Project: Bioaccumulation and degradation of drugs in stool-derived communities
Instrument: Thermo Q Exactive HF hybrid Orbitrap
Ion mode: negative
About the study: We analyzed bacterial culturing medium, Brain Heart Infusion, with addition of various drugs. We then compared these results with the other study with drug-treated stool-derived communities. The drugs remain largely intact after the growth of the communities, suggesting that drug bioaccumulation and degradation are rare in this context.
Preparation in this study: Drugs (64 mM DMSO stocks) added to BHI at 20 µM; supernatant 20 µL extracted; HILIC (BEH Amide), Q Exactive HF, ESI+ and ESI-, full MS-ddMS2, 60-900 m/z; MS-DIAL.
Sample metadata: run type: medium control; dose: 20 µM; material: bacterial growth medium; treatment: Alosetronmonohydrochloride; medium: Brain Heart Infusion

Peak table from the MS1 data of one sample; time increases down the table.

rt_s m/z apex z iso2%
45 218.013 1.1e6 - -
45 125.035 5.3e5 - -
45 175.097 4.5e5 - -
45 184.097 4.1e5 - -
45 268.060 3.4e5 - -
45 286.120 2.8e5 - -
45 332.125 2.4e5 - -
45 111.008 1.9e5 - -
45 233.028 1.4e5 - -
45 199.108 1.4e5 - -
45 94.994 1.1e6 - -
45 71.013 5.7e5 - -
45 527.252 4.9e5 1 -
45 249.098 2.9e5 - -
45 342.172 2.3e5 - -
45 91.054 2.0e5 - -
45 289.122 1.5e5 - -
45 146.030 1.3e5 - -
46 180.066 1.0e6 - -
46 250.072 7.5e5 - -
46 246.067 6.2e5 - -
46 290.034 4.5e5 - -
46 243.099 4.3e5 - -
46 155.011 4.2e5 - -
46 152.035 3.3e5 - -
46 147.026 3.0e5 - -
46 289.141 2.6e5 - -
46 277.184 2.3e5 - -
46 170.045 2.3e5 - -
46 385.188 1.4e5 - -
46 470.210 1.3e5 - -
46 250.108 8.3e5 - -
46 303.125 4.0e5 - -
46 386.198 2.0e5 - -
46 317.078 1.9e5 - -
46 371.182 1.6e5 - -
46 368.219 1.3e5 - -
47 245.093 6.2e5 - -
47 145.031 1.9e5 - -
47 221.012 1.3e5 - -
47 253.002 1.3e6 - -
47 87.044 9.7e5 - -
47 411.103 4.7e5 - -
47 216.930 3.8e5 - -
47 230.960 2.5e5 - -
47 129.030 2.3e5 - -
47 164.043 2.0e5 - -
47 134.864 1.4e5 - -
47 213.124 1.4e5 - -
47 208.061 3.7e5 - -
47 358.168 2.7e5 - -
47 173.056 2.5e5 - -
47 214.072 2.3e5 - -
47 348.170 1.3e5 - -
47 137.035 1.3e5 - -
48 255.135 6.5e5 - -
48 496.283 2.9e5 - -
48 237.041 2.7e5 - -
48 217.091 1.8e5 - -
48 315.156 1.7e5 - -
48 376.156 1.1e6 1 -
48 153.041 7.4e5 - -
48 232.119 5.8e5 - -
48 325.141 4.1e5 - -
48 156.030 3.8e5 - -
48 184.080 3.4e5 - -
48 317.125 3.0e5 - -
48 441.168 2.9e5 - -
48 233.012 2.8e5 - -
48 303.083 2.7e5 - -
48 169.017 2.1e5 - -
48 183.780 2.0e5 - -
48 182.388 1.9e5 - -
48 245.049 1.7e5 - -
48 420.182 1.7e5 - -
48 272.114 1.6e5 - -
48 345.135 1.5e5 - -
49 309.101 1.2e6 1 -
49 84.950 1.1e6 - -
49 301.140 1.1e6 1 -
49 389.154 8.1e5 1 -
49 251.070 6.9e5 - -
49 329.013 6.8e5 - -
49 201.088 5.9e5 - -
49 362.141 4.2e5 - -
49 184.078 3.8e5 - -
49 189.040 3.7e5 - -
49 283.007 3.5e5 - -
49 366.166 3.3e5 - -
49 195.077 3.1e5 - -
49 509.209 3.1e5 - -
49 467.097 3.0e5 - -
49 246.078 2.6e5 - -
49 370.016 2.5e5 - -
49 157.014 2.4e5 - -
49 427.225 2.2e5 - -
49 157.050 2.0e5 - -
49 179.038 2.0e5 - -
49 187.061 2.0e5 - -
49 354.081 2.0e5 - -
49 229.083 1.8e5 - -
49 394.198 1.8e5 - -
49 439.257 1.8e5 - -
49 260.078 1.6e5 - -
49 94.029 1.6e5 - -
49 305.151 1.5e5 - -
49 371.125 1.4e5 - -
49 208.995 1.3e5 - -
49 216.087 1.3e6 - -
49 151.006 8.8e5 - -
49 243.135 7.9e5 - -
49 295.109 6.7e5 - -
49 219.059 6.1e5 - -
49 328.157 3.9e5 - -
49 138.055 3.7e5 - -
49 197.056 3.6e5 - -
49 266.115 3.3e5 - -
49 227.089 3.1e5 - -
49 297.075 3.0e5 - -
49 372.183 2.9e5 - -
49 212.092 2.2e5 - -
49 491.251 2.2e5 - -
49 154.050 2.1e5 - -
49 196.097 2.0e5 - -
49 363.145 1.8e5 - -
49 221.056 1.8e5 - -
49 299.161 1.6e5 - -
49 284.133 1.6e5 - -
49 311.125 1.4e5 - -
49 256.138 1.4e5 - -
49 292.115 1.4e5 - -
49 218.997 1.4e5 - -
49 415.167 1.4e5 - -
49 453.272 1.3e5 - -
49 480.172 1.1e6 1 -
49 374.144 8.9e5 1 -
49 331.156 7.2e5 - -
49 324.010 3.7e5 - -
49 232.028 3.0e5 - -
49 269.151 2.9e5 - -
49 413.209 2.6e5 - -
49 240.088 2.5e5 - -
49 228.087 2.3e5 - -
49 263.034 2.1e5 - -
49 316.119 2.0e5 - -
49 323.014 1.9e5 - -
49 193.053 1.6e5 - -
49 297.109 1.6e5 - -
49 179.034 1.5e5 - -
49 79.956 1.4e5 - -
49 205.017 1.4e5 - -
49 208.010 1.3e5 - -
49 222.937 1.3e5 - -
50 112.016 5.3e5 - -
50 194.045 4.6e5 - -
50 173.062 3.6e5 - -
50 182.028 3.6e5 - -
50 102.019 3.0e5 - -
50 271.166 2.6e5 - -
50 290.107 2.3e5 - -
50 72.775 1.6e5 - -
50 279.112 1.6e5 - -
50 154.087 1.5e5 - -
50 149.994 1.5e5 - -
50 155.001 1.3e5 - -
50 113.023 6.0e5 - -
50 425.209 5.1e5 - -
50 357.167 4.0e5 - -
50 410.210 3.7e5 - -
50 424.225 3.3e5 - -
50 257.078 3.2e5 - -
50 256.950 3.0e5 - -
50 226.018 2.5e5 - -
50 232.932 2.3e5 - -
50 274.130 2.2e5 - -
50 456.195 1.9e5 - -
50 72.774 1.9e5 - -
50 110.691 1.8e5 - -
50 282.019 1.8e5 - -
50 194.988 1.5e5 - -
50 335.126 1.3e5 - -
51 229.119 1.4e6 1 -
51 342.203 1.1e6 1 -
51 231.077 1.0e6 1 -
51 283.130 7.7e5 - -
51 194.996 7.5e5 - -
51 425.173 7.5e5 - -
51 145.069 6.7e5 - -
51 200.056 4.4e5 - -
51 215.067 4.2e5 - -
51 303.099 3.9e5 - -
51 248.060 3.8e5 - -
51 148.043 3.6e5 - -
51 247.109 3.1e5 - -
51 246.991 2.9e5 - -
51 171.029 2.7e5 - -
51 444.156 2.4e5 - -
51 315.922 2.2e5 - -
51 80.964 2.1e5 - -
51 359.078 2.1e5 - -
